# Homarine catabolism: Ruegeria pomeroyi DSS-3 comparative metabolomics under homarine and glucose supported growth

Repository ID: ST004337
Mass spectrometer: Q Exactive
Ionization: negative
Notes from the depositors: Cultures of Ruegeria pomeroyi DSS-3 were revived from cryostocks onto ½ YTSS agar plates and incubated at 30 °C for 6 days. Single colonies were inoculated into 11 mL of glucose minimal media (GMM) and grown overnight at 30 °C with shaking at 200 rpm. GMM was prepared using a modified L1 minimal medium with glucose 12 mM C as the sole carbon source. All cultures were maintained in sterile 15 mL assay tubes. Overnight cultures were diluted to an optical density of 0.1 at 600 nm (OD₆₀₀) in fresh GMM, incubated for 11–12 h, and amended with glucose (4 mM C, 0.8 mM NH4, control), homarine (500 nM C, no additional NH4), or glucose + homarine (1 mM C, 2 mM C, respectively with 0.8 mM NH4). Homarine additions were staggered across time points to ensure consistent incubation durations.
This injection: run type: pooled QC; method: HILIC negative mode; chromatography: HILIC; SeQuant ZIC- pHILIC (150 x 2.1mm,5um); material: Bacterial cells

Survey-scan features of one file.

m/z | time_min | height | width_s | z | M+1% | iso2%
146.0545 | 3.45 | 4.1e4 | 10 | - | - | -
110.9746 | 3.48 | 3.8e5 | 17 | - | - | -
61.0174 | 3.48 | 7.0e4 | 7 | - | - | -
85.9984 | 3.48 | 4.4e4 | 7 | - | - | -
68.0130 | 3.50 | 3.6e5 | 10 | - | - | -
136.0506 | 3.50 | 2.9e5 | 17 | - | - | -
86.0235 | 3.50 | 2.9e5 | 106 | - | - | -
65.9973 | 3.50 | 2.6e5 | 11 | - | - | -
111.0552 | 3.50 | 1.9e5 | 13 | - | - | -
99.0188 | 3.50 | 1.6e5 | 13 | - | - | -
165.0773 | 3.50 | 8.1e4 | 43 | - | - | -
104.0242 | 3.50 | 7.9e4 | 50 | - | - | -
116.0342 | 3.50 | 5.1e4 | 55 | - | - | -
94.0398 | 3.50 | 4.6e4 | 8 | - | - | -
241.2171 | 3.50 | 4.4e4 | 13 | - | - | -
97.0031 | 3.51 | 5.9e4 | 6 | - | - | -
160.9717 | 3.53 | 7.5e4 | 15 | - | - | -
135.9700 | 3.55 | 4.1e4 | 20 | - | - | -
199.1699 | 3.56 | 1.2e5 | 285 | - | - | -
100.0029 | 3.56 | 3.8e4 | 6 | - | - | -
158.0449 | 3.58 | 3.3e5 | 33 | - | - | -
115.0389 | 3.59 | 1.1e5 | 35 | - | - | -
115.0057 | 3.61 | 4.9e4 | 45 | - | - | -
78.9177 | 3.61 | 4.1e4 | 51 | - | - | -
71.0126 | 3.61 | 4.1e4 | 11 | - | - | -
115.0025 | 3.61 | 3.8e4 | 11 | - | - | -
87.0075 | 3.63 | 1.5e5 | 13 | - | - | -
129.0547 | 3.63 | 3.7e4 | 15 | - | - | -
61.0033 | 3.64 | 7.6e4 | 8 | - | - | -
84.9500 | 3.66 | 2.3e5 | 15 | - | - | -
61.0166 | 3.66 | 1.8e5 | 11 | - | - | -
234.9214 | 3.66 | 4.4e4 | 9 | - | - | -
168.0659 | 3.67 | 1.4e5 | 12 | - | - | -
155.0010 | 3.67 | 8.1e4 | 20 | - | - | -
226.9599 | 3.67 | 5.5e4 | 36 | - | - | -
76.9868 | 3.69 | 7.2e4 | 21 | - | - | -
325.1844 | 3.69 | 6.7e4 | 40 | - | - | -
72.9919 | 3.69 | 6.5e4 | 31 | - | - | -
76.0109 | 3.69 | 5.9e4 | 72 | - | - | -
61.0257 | 3.69 | 5.4e4 | 27 | - | - | -
225.0890 | 3.70 | 6.7e4 | 29 | - | - | -
210.0780 | 3.70 | 5.7e4 | 11 | - | - | -
150.0551 | 3.70 | 4.5e4 | 9 | - | - | -
201.0773 | 3.70 | 3.7e4 | 12 | - | - | -
168.9986 | 3.72 | 1.0e5 | 20 | - | - | -
174.9540 | 3.74 | 1.5e5 | 83 | - | - | -
133.0397 | 3.74 | 7.8e4 | 12 | - | - | -
311.9018 | 3.74 | 4.9e4 | 30 | - | - | -
150.9878 | 3.74 | 4.2e4 | 10 | - | - | -
134.9721 | 3.74 | 4.1e4 | 7 | - | - | -
194.0756 | 3.75 | 6.8e4 | 23 | - | - | -
183.0669 | 3.75 | 4.9e4 | 7 | - | - | -
146.0238 | 3.75 | 4.5e4 | 6 | - | - | -
208.9342 | 3.77 | 7.4e4 | 56 | - | - | -
170.9960 | 3.77 | 6.5e4 | 34 | - | - | -
80.0106 | 3.77 | 6.2e4 | 29 | - | - | -
205.1593 | 3.78 | 2.2e5 | 260 | - | - | -
72.0079 | 3.78 | 5.8e4 | 21 | - | - | -
156.0559 | 3.78 | 4.5e4 | 9 | - | - | -
123.9009 | 3.80 | 4.6e4 | 50 | - | - | -
214.0814 | 3.82 | 1.6e5 | 7 | - | - | -
194.9393 | 3.82 | 1.5e5 | 88 | - | - | -
140.0094 | 3.82 | 6.8e4 | 17 | - | - | -
123.0189 | 3.82 | 4.1e4 | 22 | - | - | -
123.8269 | 3.82 | 3.9e4 | 10 | - | - | -
292.8916 | 3.83 | 1.5e5 | 54 | - | - | -
163.0756 | 3.83 | 1.1e5 | 10 | - | - | -
272.8834 | 3.83 | 5.5e4 | 21 | - | - | -
215.0924 | 3.83 | 5.2e4 | 10 | - | - | -
294.1791 | 3.83 | 3.9e4 | 11 | - | - | -
232.9244 | 3.85 | 2.9e5 | 115 | - | - | -
135.9700 | 3.86 | 3.9e4 | 10 | - | - | -
61.0167 | 3.88 | 2.4e5 | 9 | - | - | -
69.0082 | 3.89 | 9.7e4 | 13 | - | - | -
104.0242 | 3.89 | 7.2e4 | 11 | - | - | -
216.0888 | 3.89 | 6.4e4 | 8 | - | - | -
185.0825 | 3.89 | 6.2e4 | 21 | - | - | -
109.0508 | 3.89 | 6.1e4 | 22 | - | - | -
115.0025 | 3.89 | 4.6e4 | 21 | - | - | -
84.0272 | 3.89 | 4.6e4 | 27 | - | - | -
61.0261 | 3.89 | 4.1e4 | 6 | - | - | -
201.0889 | 3.89 | 4.1e4 | 12 | - | - | -
173.9567 | 3.93 | 2.1e5 | 68 | - | - | -
155.9460 | 3.93 | 8.5e4 | 43 | - | - | -
191.0933 | 3.93 | 4.3e4 | 23 | - | - | -
100.9449 | 3.94 | 1.8e5 | 93 | - | - | -
61.1154 | 3.94 | 1.7e5 | 43 | - | - | -
121.0032 | 3.94 | 4.1e4 | 12 | - | - | -
111.0188 | 3.96 | 1.2e5 | 11 | - | - | -
129.0546 | 3.96 | 5.1e4 | 11 | - | - | -
142.0401 | 3.96 | 4.0e4 | 10 | - | - | -
87.0188 | 3.96 | 3.7e4 | 22 | - | - | -
93.0082 | 3.97 | 1.4e5 | 7 | - | - | -
164.0457 | 3.97 | 7.0e4 | 25 | - | - | -
160.0508 | 3.97 | 6.2e4 | 17 | - | - | -
146.0350 | 3.97 | 6.2e4 | 30 | - | - | -
164.0821 | 3.97 | 5.3e4 | 43 | - | - | -
210.0782 | 3.97 | 4.9e4 | 30 | - | - | -
126.0298 | 3.97 | 4.7e4 | 30 | - | - | -
156.0558 | 3.99 | 4.6e4 | 14 | - | - | -
201.0775 | 3.99 | 4.0e4 | 15 | - | - | -
370.8686 | 3.99 | 3.9e4 | 28 | - | - | -
366.0352 | 3.99 | 3.7e4 | 10 | - | - | -
101.0232 | 4.01 | 1.5e5 | 37 | - | - | -
98.0348 | 4.01 | 6.7e4 | 23 | - | - | -
76.9868 | 4.01 | 6.3e4 | 6 | - | - | -
258.9211 | 4.01 | 6.0e4 | 66 | - | - | -
61.0264 | 4.01 | 5.1e4 | 17 | - | - | -
192.0521 | 4.01 | 5.0e4 | 19 | - | - | -
79.0290 | 4.01 | 4.2e4 | 9 | - | - | -
135.0666 | 4.02 | 1.7e5 | 9 | - | - | -
135.0554 | 4.02 | 7.5e4 | 23 | - | - | -
228.0887 | 4.02 | 5.7e4 | 11 | - | - | -
210.9313 | 4.02 | 4.0e4 | 11 | - | - | -
336.8986 | 4.05 | 6.5e4 | 18 | - | - | -
183.0670 | 4.05 | 5.1e4 | 32 | - | - | -
185.0029 | 4.05 | 4.7e4 | 14 | - | - | -
272.8834 | 4.05 | 3.8e4 | 10 | - | - | -
206.1626 | 4.07 | 4.0e4 | 31 | - | - | -
111.0189 | 4.08 | 1.1e5 | 10 | - | - | -
233.9239 | 4.08 | 6.2e4 | 17 | - | - | -
134.9720 | 4.10 | 4.9e4 | 37 | - | - | -
118.0035 | 4.10 | 4.1e4 | 9 | - | - | -
115.0057 | 4.13 | 5.2e4 | 51 | - | - | -
78.9177 | 4.13 | 4.1e4 | 9 | - | - | -
310.9021 | 4.15 | 1.9e5 | 82 | - | - | -
179.0567 | 4.15 | 5.8e4 | 17 | - | - | -
127.0502 | 4.15 | 5.4e4 | 48 | - | - | -
164.0345 | 4.15 | 4.2e4 | 18 | - | - | -
61.0267 | 4.16 | 4.7e4 | 18 | - | - | -
210.0706 | 4.18 | 4.4e4 | 27 | - | - | -
82.9597 | 4.18 | 3.9e4 | 12 | - | - | -
76.0109 | 4.18 | 3.7e4 | 10 | - | - | -
191.0934 | 4.21 | 5.7e4 | 15 | - | - | -
158.0715 | 4.21 | 4.1e4 | 13 | - | - | -
140.0455 | 4.23 | 5.0e4 | 28 | - | - | -
129.0183 | 4.23 | 4.4e4 | 36 | - | - | -
148.0619 | 4.24 | 5.9e4 | 29 | - | - | -
120.0193 | 4.24 | 5.6e4 | 10 | - | - | -
95.0602 | 4.24 | 5.0e4 | 11 | - | - | -
214.0803 | 4.26 | 1.3e5 | 67 | - | - | -
84.0191 | 4.26 | 6.4e4 | 45 | - | - | -
109.0509 | 4.26 | 4.2e4 | 9 | - | - | -
61.0165 | 4.27 | 1.3e5 | 7 | - | - | -
85.0395 | 4.27 | 5.1e4 | 28 | - | - | -
150.0300 | 4.27 | 3.8e4 | 23 | - | - | -
198.0780 | 4.29 | 1.2e5 | 14 | - | - | -
61.0177 | 4.29 | 7.2e4 | 6 | - | - | -
104.0242 | 4.29 | 5.7e4 | 8 | - | - | -
158.0464 | 4.29 | 5.0e4 | 14 | - | - | -
204.0887 | 4.29 | 4.8e4 | 7 | - | - | -
188.0570 | 4.29 | 4.5e4 | 10 | - | - | -
107.0432 | 4.31 | 3.4e5 | 10 | - | - | -
105.0446 | 4.31 | 3.0e5 | 9 | - | - | -
110.0348 | 4.31 | 2.5e5 | 10 | - | - | -
163.0617 | 4.31 | 2.5e5 | 13 | - | - | -
118.0399 | 4.31 | 2.4e5 | 13 | - | - | -
131.0353 | 4.31 | 2.1e5 | 14 | - | - | -
147.0667 | 4.31 | 2.1e5 | 14 | - | - | -
107.0239 | 4.31 | 1.5e5 | 14 | - | - | -
108.0555 | 4.31 | 1.3e5 | 13 | - | - | -
177.0775 | 4.31 | 1.3e5 | 10 | - | - | -
149.0459 | 4.31 | 1.1e5 | 17 | - | - | -
172.0621 | 4.31 | 1.1e5 | 15 | - | - | -
108.0192 | 4.31 | 1.1e5 | 14 | - | - | -
123.0666 | 4.31 | 1.0e5 | 13 | - | - | -
162.0777 | 4.31 | 9.9e4 | 10 | - | - | -
202.0729 | 4.31 | 8.1e4 | 50 | - | - | -
135.0302 | 4.31 | 5.8e4 | 43 | - | - | -
174.0666 | 4.31 | 3.9e4 | 17 | - | - | -
66.0085 | 4.32 | 2.7e5 | 9 | - | - | -
160.0620 | 4.32 | 6.9e4 | 12 | - | - | -
76.9868 | 4.32 | 6.1e4 | 8 | - | - | -
213.0882 | 4.32 | 4.6e4 | 12 | - | - | -
133.0590 | 4.32 | 4.6e4 | 44 | - | - | -
169.0511 | 4.32 | 4.5e4 | 11 | - | - | -
79.0289 | 4.32 | 4.4e4 | 13 | - | - | -
391.9085 | 4.34 | 5.9e4 | 8 | - | - | -
474.2857 | 4.34 | 4.0e4 | 7 | - | - | -
185.0824 | 4.35 | 7.2e4 | 13 | - | - | -
174.0778 | 4.35 | 6.7e4 | 20 | - | - | -
138.0299 | 4.35 | 5.2e4 | 59 | - | - | -
156.0558 | 4.35 | 5.2e4 | 19 | - | - | -
201.0775 | 4.35 | 4.3e4 | 18 | - | - | -
72.0079 | 4.37 | 5.7e4 | 46 | - | - | -
114.9351 | 4.37 | 4.3e4 | 17 | - | - | -
162.0665 | 4.38 | 1.4e5 | 16 | - | - | -
82.0479 | 4.38 | 1.1e5 | 116 | - | - | -
123.8278 | 4.40 | 4.8e4 | 20 | - | - | -
206.1626 | 4.42 | 5.1e4 | 13 | - | - | -
237.9503 | 4.45 | 4.3e4 | 20 | - | - | -
146.9650 | 4.46 | 3.6e5 | 20 | - | - | -
61.0164 | 4.46 | 1.4e5 | 5 | - | - | -
126.9040 | 4.48 | 1.7e5 | 13 | - | - | -
314.9296 | 4.48 | 7.2e4 | 32 | - | - | -
63.9913 | 4.50 | 1.9e5 | 20 | - | - | -
147.9620 | 4.50 | 1.1e5 | 18 | - | - | -
225.0889 | 4.50 | 5.5e4 | 8 | - | - | -
63.9994 | 4.51 | 7.8e4 | 296 | - | - | -
236.9513 | 4.51 | 6.7e4 | 32 | - | - | -
108.0385 | 4.51 | 5.2e4 | 61 | - | - | -
138.0298 | 4.51 | 4.6e4 | 8 | - | - | -
76.9868 | 4.53 | 7.2e4 | 12 | - | - | -
116.0342 | 4.53 | 4.1e4 | 36 | - | - | -
273.0763 | 4.54 | 5.7e4 | 14 | - | - | -
391.9083 | 4.56 | 7.9e4 | 17 | - | - | -
311.1688 | 4.56 | 7.7e4 | 30 | - | - | -
61.0044 | 4.56 | 6.0e4 | 16 | - | - | -
315.9277 | 4.57 | 6.2e4 | 16 | - | - | -
178.0804 | 4.59 | 1.1e5 | 32 | - | - | -
257.9355 | 4.61 | 4.4e4 | 10 | - | - | -
313.9311 | 4.64 | 2.8e5 | 33 | - | - | -
329.0853 | 4.64 | 8.1e4 | 17 | - | - | -
261.0963 | 4.65 | 1.8e5 | 34 | - | - | -
180.0935 | 4.65 | 1.8e5 | 36 | - | - | -
134.9720 | 4.65 | 4.2e4 | 8 | - | - | -
214.0812 | 4.67 | 1.1e5 | 13 | - | - | -
114.9351 | 4.67 | 4.8e4 | 27 | - | - | -
283.6376 | 4.67 | 3.7e4 | 12 | - | - | -
135.0965 | 4.68 | 9.8e4 | 35 | - | - | -
157.0114 | 4.70 | 4.1e4 | 26 | - | - | -
337.3304 | 4.70 | 4.0e4 | 6 | - | - | -
180.0896 | 4.71 | 8.9e4 | 26 | - | - | -
133.0590 | 4.71 | 4.7e4 | 18 | - | - | -
210.0781 | 4.71 | 4.5e4 | 7 | - | - | -
206.1626 | 4.71 | 4.2e4 | 34 | - | - | -
164.0647 | 4.73 | 2.1e5 | 35 | - | - | -
215.0095 | 4.73 | 3.8e4 | 10 | - | - | -
149.0760 | 4.75 | 5.7e4 | 12 | - | - | -
112.0141 | 4.75 | 5.1e4 | 9 | - | - | -
87.0075 | 4.75 | 4.6e4 | 9 | - | - | -
135.0302 | 4.78 | 4.6e4 | 10 | - | - | -
190.0364 | 4.78 | 4.0e4 | 21 | - | - | -
220.9977 | 4.78 | 3.8e4 | 11 | - | - | -
126.0297 | 4.81 | 3.9e4 | 11 | - | - | -
146.0544 | 4.81 | 3.8e4 | 10 | - | - | -
119.0239 | 4.84 | 6.7e4 | 20 | - | - | -
226.9456 | 4.84 | 4.2e4 | 18 | - | - | -
158.0714 | 4.84 | 4.0e4 | 9 | - | - | -
61.0260 | 4.86 | 5.3e4 | 28 | - | - | -
336.8986 | 4.86 | 4.8e4 | 28 | - | - | -
158.0463 | 4.89 | 3.8e4 | 6 | - | - | -
135.0434 | 4.90 | 5.8e4 | 25 | - | - | -
148.0619 | 4.92 | 4.8e4 | 16 | - | - | -
129.0546 | 4.92 | 4.0e4 | 6 | - | - | -
164.0457 | 4.94 | 4.8e4 | 13 | - | - | -
288.0714 | 4.94 | 3.9e4 | 12 | - | - | -
174.0777 | 4.95 | 8.2e4 | 8 | - | - | -
160.0507 | 4.95 | 6.8e4 | 13 | - | - | -
204.0886 | 4.95 | 5.9e4 | 9 | - | - | -
140.0455 | 4.95 | 5.1e4 | 21 | - | - | -
186.0778 | 4.97 | 2.0e5 | 7 | - | - | -
266.0895 | 4.97 | 9.6e4 | 25 | - | - | -
164.0821 | 4.97 | 4.0e4 | 7 | - | - | -
171.1018 | 4.97 | 4.0e4 | 8 | - | - | -
121.0508 | 4.98 | 4.0e5 | 5 | - | - | -
130.0400 | 4.98 | 3.5e5 | 14 | - | - | -
131.0353 | 4.98 | 2.7e5 | 6 | - | - | -
118.0399 | 4.98 | 2.5e5 | 15 | - | - | -
171.0668 | 4.98 | 2.5e5 | 5 | - | - | -
157.0511 | 4.98 | 2.5e5 | 5 | - | - | -
122.0348 | 4.98 | 1.7e5 | 7 | - | - | -
135.0666 | 4.98 | 1.6e5 | 6 | - | - | -
177.0774 | 4.98 | 1.5e5 | 11 | - | - | -
146.0714 | 4.98 | 1.5e5 | 15 | - | - | -
175.0618 | 4.98 | 1.4e5 | 14 | - | - | -
133.0396 | 4.98 | 9.4e4 | 5 | - | - | -
161.0460 | 4.98 | 9.3e4 | 11 | - | - | -
185.0826 | 4.98 | 7.6e4 | 13 | - | - | -
210.0781 | 4.98 | 7.1e4 | 12 | - | - | -
202.0728 | 4.98 | 7.0e4 | 22 | - | - | -
184.0621 | 4.98 | 6.7e4 | 27 | - | - | -
173.0460 | 4.98 | 6.5e4 | 16 | - | - | -
213.0883 | 4.98 | 5.9e4 | 11 | - | - | -
258.9211 | 4.98 | 5.9e4 | 25 | - | - | -
165.0773 | 4.98 | 5.7e4 | 25 | - | - | -
72.9919 | 4.98 | 4.5e4 | 16 | - | - | -
135.9700 | 4.98 | 4.2e4 | 21 | - | - | -
134.9721 | 4.98 | 4.1e4 | 24 | - | - | -
109.0508 | 4.98 | 4.0e4 | 14 | - | - | -
203.0934 | 4.98 | 3.9e4 | 11 | - | - | -
176.0820 | 4.98 | 3.8e4 | 5 | - | - | -
135.0495 | 5.00 | 8.3e4 | 27 | - | - | -
100.9449 | 5.01 | 1.9e5 | 105 | - | - | -
87.0187 | 5.01 | 3.8e4 | 12 | - | - | -
78.9177 | 5.01 | 3.7e4 | 27 | - | - | -
311.9017 | 5.03 | 4.1e4 | 9 | - | - | -
61.0168 | 5.05 | 1.7e5 | 14 | - | - | -
163.0617 | 5.06 | 2.3e5 | 5 | - | - | -
171.0668 | 5.06 | 2.1e5 | 4 | - | - | -
119.0603 | 5.06 | 8.6e4 | 15 | - | - | -
187.0618 | 5.06 | 8.2e4 | 6 | - | - | -
225.0889 | 5.06 | 6.6e4 | 11 | - | - | -
115.0389 | 5.06 | 4.2e4 | 40 | - | - | -
79.9561 | 5.06 | 4.2e4 | 17 | - | - | -
98.0348 | 5.08 | 5.8e4 | 17 | - | - | -
108.0385 | 5.08 | 4.7e4 | 10 | - | - | -
61.0011 | 5.09 | 1.9e5 | 10 | - | - | -
123.9009 | 5.11 | 4.9e4 | 73 | - | - | -
214.0809 | 5.13 | 1.1e5 | 10 | - | - | -
268.9462 | 5.13 | 4.8e4 | 10 | - | - | -
114.9350 | 5.13 | 4.3e4 | 13 | - | - | -
126.9039 | 5.13 | 4.0e4 | 11 | - | - | -
61.0359 | 5.14 | 9.6e4 | 21 | - | - | -
286.9121 | 5.14 | 4.1e4 | 10 | - | - | -
293.8913 | 5.17 | 5.0e4 | 21 | - | - | -
146.0237 | 5.17 | 4.6e4 | 9 | - | - | -
336.8985 | 5.19 | 5.3e4 | 19 | - | - | -
61.0105 | 5.19 | 3.8e4 | 9 | - | - | -
110.0348 | 5.20 | 3.2e5 | 14 | - | - | -
66.0085 | 5.20 | 2.9e5 | 4 | - | - | -
150.0664 | 5.20 | 2.3e5 | 5 | - | - | -
159.0667 | 5.20 | 2.2e5 | 5 | - | - | -
96.0555 | 5.20 | 1.8e5 | 5 | - | - | -
108.0555 | 5.20 | 1.7e5 | 12 | - | - | -
108.0191 | 5.20 | 1.7e5 | 13 | - | - | -
93.0082 | 5.20 | 1.6e5 | 7 | - | - | -
135.0665 | 5.20 | 1.5e5 | 16 | - | - | -
173.0824 | 5.20 | 1.4e5 | 5 | - | - | -
172.0620 | 5.20 | 1.2e5 | 8 | - | - | -
121.0396 | 5.20 | 1.1e5 | 7 | - | - | -
189.0774 | 5.20 | 9.2e4 | 15 | - | - | -
164.0457 | 5.20 | 5.8e4 | 16 | - | - | -
94.0286 | 5.20 | 5.4e4 | 40 | - | - | -
93.0001 | 5.20 | 5.1e4 | 15 | - | - | -
95.0602 | 5.20 | 4.3e4 | 15 | - | - | -
105.0446 | 5.22 | 2.9e5 | 20 | - | - | -
147.0667 | 5.22 | 2.0e5 | 5 | - | - | -
89.0232 | 5.22 | 1.7e5 | 52 | - | - | -
90.0085 | 5.22 | 1.1e5 | 12 | - | - | -
161.0459 | 5.22 | 7.2e4 | 20 | - | - | -
133.0590 | 5.22 | 6.5e4 | 15 | - | - | -
158.0463 | 5.22 | 5.8e4 | 16 | - | - | -
191.0932 | 5.22 | 5.1e4 | 15 | - | - | -
174.9612 | 5.24 | 5.7e4 | 42 | - | - | -
226.9410 | 5.24 | 4.1e4 | 17 | - | - | -
194.9053 | 5.25 | 1.9e5 | 115 | - | - | -
95.9829 | 5.28 | 6.9e4 | 20 | - | - | -
146.0350 | 5.28 | 6.5e4 | 22 | - | - | -
164.0821 | 5.28 | 5.3e4 | 9 | - | - | -
123.0188 | 5.28 | 5.2e4 | 39 | - | - | -
163.0617 | 5.30 | 3.0e5 | 8 | - | - | -
133.0509 | 5.30 | 2.9e5 | 9 | - | - | -
136.0506 | 5.30 | 2.8e5 | 15 | - | - | -
148.0507 | 5.30 | 2.8e5 | 8 | - | - | -
131.0353 | 5.30 | 2.5e5 | 10 | - | - | -
134.0349 | 5.30 | 2.5e5 | 25 | - | - | -
124.0505 | 5.30 | 2.4e5 | 8 | - | - | -
122.0348 | 5.30 | 2.0e5 | 9 | - | - | -
107.0238 | 5.30 | 1.9e5 | 8 | - | - | -
95.0238 | 5.30 | 1.8e5 | 15 | - | - | -
134.0713 | 5.30 | 1.7e5 | 9 | - | - | -
144.0557 | 5.30 | 1.2e5 | 10 | - | - | -
162.0776 | 5.30 | 9.9e4 | 9 | - | - | -
160.0620 | 5.30 | 7.9e4 | 12 | - | - | -
98.0348 | 5.30 | 7.6e4 | 10 | - | - | -
165.0774 | 5.30 | 7.3e4 | 12 | - | - | -
104.0242 | 5.30 | 6.9e4 | 15 | - | - | -
184.0621 | 5.30 | 6.0e4 | 5 | - | - | -
200.0936 | 5.30 | 5.9e4 | 13 | - | - | -
94.0399 | 5.30 | 5.6e4 | 22 | - | - | -
116.0342 | 5.30 | 4.6e4 | 67 | - | - | -
117.9275 | 5.30 | 4.5e4 | 38 | - | - | -
87.0187 | 5.30 | 4.3e4 | 31 | - | - | -
122.0712 | 5.30 | 4.3e4 | 12 | - | - | -
65.9973 | 5.33 | 2.6e5 | 9 | - | - | -
138.0663 | 5.33 | 2.1e5 | 14 | - | - | -
177.0773 | 5.33 | 1.4e5 | 15 | - | - | -
198.0779 | 5.33 | 1.3e5 | 9 | - | - | -
114.0185 | 5.33 | 1.2e5 | 15 | - | - | -
123.0665 | 5.33 | 1.0e5 | 14 | - | - | -
84.0191 | 5.33 | 1.0e5 | 17 | - | - | -
161.0824 | 5.33 | 9.7e4 | 9 | - | - | -
185.0825 | 5.33 | 8.6e4 | 8 | - | - | -
190.0728 | 5.33 | 7.3e4 | 17 | - | - | -
127.0502 | 5.33 | 7.3e4 | 11 | - | - | -
152.0456 | 5.33 | 7.3e4 | 46 | - | - | -
135.0302 | 5.33 | 6.7e4 | 14 | - | - | -
210.0781 | 5.33 | 6.7e4 | 8 | - | - | -
72.0079 | 5.33 | 6.4e4 | 51 | - | - | -
135.0554 | 5.33 | 6.1e4 | 11 | - | - | -
109.0507 | 5.33 | 5.8e4 | 20 | - | - | -
126.0298 | 5.33 | 4.8e4 | 26 | - | - | -
178.0616 | 5.33 | 4.8e4 | 11 | - | - | -
204.0887 | 5.33 | 4.8e4 | 7 | - | - | -
142.0402 | 5.33 | 4.3e4 | 5 | - | - | -
97.0031 | 5.33 | 4.2e4 | 8 | - | - | -
134.0587 | 5.33 | 4.1e4 | 8 | - | - | -
95.9830 | 5.35 | 7.9e4 | 17 | - | - | -
119.0239 | 5.35 | 5.2e4 | 7 | - | - | -
135.9699 | 5.35 | 4.2e4 | 47 | - | - | -
116.0242 | 5.36 | 1.1e5 | 10 | - | - | -
202.0729 | 5.36 | 6.1e4 | 19 | - | - | -
79.9561 | 5.36 | 6.0e4 | 23 | - | - | -
112.0141 | 5.36 | 5.4e4 | 21 | - | - | -
137.0458 | 5.36 | 4.7e4 | 13 | - | - | -
164.0708 | 5.39 | 1.9e5 | 35 | - | - | -
173.0460 | 5.39 | 7.0e4 | 15 | - | - | -
234.9213 | 5.39 | 4.9e4 | 33 | - | - | -
171.1018 | 5.39 | 4.4e4 | 4 | - | - | -
